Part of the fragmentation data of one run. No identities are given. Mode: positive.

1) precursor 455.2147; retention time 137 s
(223.0719,1.000)|(195.0764,0.573)|(116.0700,0.148)|(224.0758,0.112)|(294.1483,0.098)|(196.0842,0.060)|(166.0488,0.049)|(179.0842,0.049)|(322.1364,0.049)|(232.1480,0.038)

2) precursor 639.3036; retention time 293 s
(431.1809,1.000)|(301.1566,0.442)|(429.1667,0.322)|(432.1858,0.241)|(413.1723,0.166)|(209.1292,0.137)|(516.2333,0.132)|(302.1593,0.104)|(371.1611,0.102)|(430.1702,0.098)

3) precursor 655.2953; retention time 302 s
(301.1555,1.000)|(431.1839,0.721)|(432.1874,0.235)|(302.1598,0.162)|(303.1697,0.131)|(655.2983,0.117)|(371.1583,0.116)|(413.1729,0.108)|(429.1661,0.106)|(414.1797,0.093)

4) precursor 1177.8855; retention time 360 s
(357.2796,1.000)|(358.2828,0.290)|(375.2899,0.212)|(785.5919,0.157)|(786.5956,0.084)|(339.2689,0.058)|(376.2933,0.055)|(359.2856,0.035)|(767.5815,0.031)|(787.5989,0.023)

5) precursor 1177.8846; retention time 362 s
(357.2796,1.000)|(358.2830,0.255)|(375.2902,0.180)|(785.5925,0.114)|(786.5963,0.061)|(339.2690,0.052)|(376.2937,0.048)|(359.2862,0.034)|(767.5818,0.024)

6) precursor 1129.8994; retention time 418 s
(359.2952,1.000)|(360.2989,0.262)|(341.2846,0.121)|(323.2748,0.038)|(342.2873,0.035)|(361.3015,0.035)|(263.2025,0.030)|(195.1385,0.029)|(149.1329,0.028)|(249.1855,0.028)

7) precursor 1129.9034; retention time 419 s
(359.2958,1.000)|(360.2982,0.226)|(341.2861,0.157)|(195.1396,0.054)|(323.2729,0.049)|(163.1507,0.040)|(223.1715,0.033)|(277.2146,0.032)|(155.0699,0.030)|(177.1667,0.030)

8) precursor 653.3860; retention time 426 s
(653.3881,1.000)|(123.0422,0.031)|(181.0838,0.031)|(595.3908,0.021)|(137.0557,0.020)|(337.1079,0.018)|(165.0898,0.014)|(281.1377,0.014)|(179.0677,0.013)|(267.1217,0.013)

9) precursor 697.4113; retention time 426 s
(697.4142,1.000)|(237.1138,0.031)|(197.0798,0.030)|(323.2578,0.028)|(324.2579,0.027)|(137.0592,0.027)|(209.0820,0.025)|(123.0423,0.024)|(123.0805,0.024)|(337.1028,0.023)

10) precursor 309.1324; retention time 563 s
(309.1357,1.000)|(179.0681,0.773)|(123.0430,0.566)|(123.0798,0.513)|(137.0942,0.494)|(251.1221,0.494)|(121.1029,0.468)|(249.1095,0.419)|(161.0926,0.400)|(95.0854,0.385)

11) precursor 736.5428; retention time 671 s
(74.0969,1.000)|(137.0566,0.124)|(123.0414,0.106)|(329.1575,0.076)|(197.0797,0.073)|(181.0842,0.070)|(195.0996,0.068)|(75.1002,0.066)|(237.1120,0.063)|(193.0843,0.059)

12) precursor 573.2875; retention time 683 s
(123.0419,1.000)|(181.0832,0.759)|(137.0574,0.577)|(329.1553,0.547)|(195.1019,0.515)|(197.0791,0.478)|(255.1237,0.440)|(237.1093,0.426)|(211.0938,0.396)|(253.1427,0.376)

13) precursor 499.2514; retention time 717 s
(123.0416,1.000)|(181.0844,0.768)|(237.1097,0.658)|(195.0992,0.414)|(137.0571,0.359)|(295.1524,0.326)|(497.2742,0.316)|(179.1048,0.298)|(309.1668,0.298)|(255.1209,0.295)

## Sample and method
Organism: Homo sapiens
Mass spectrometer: maXis
Preparation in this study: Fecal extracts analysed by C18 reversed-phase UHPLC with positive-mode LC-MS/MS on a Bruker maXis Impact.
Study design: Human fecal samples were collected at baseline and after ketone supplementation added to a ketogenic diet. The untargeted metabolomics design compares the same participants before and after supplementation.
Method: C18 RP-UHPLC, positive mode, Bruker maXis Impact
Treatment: ketone supplementation with ketogenic diet
Time: post supplementation
Material: feces
Title: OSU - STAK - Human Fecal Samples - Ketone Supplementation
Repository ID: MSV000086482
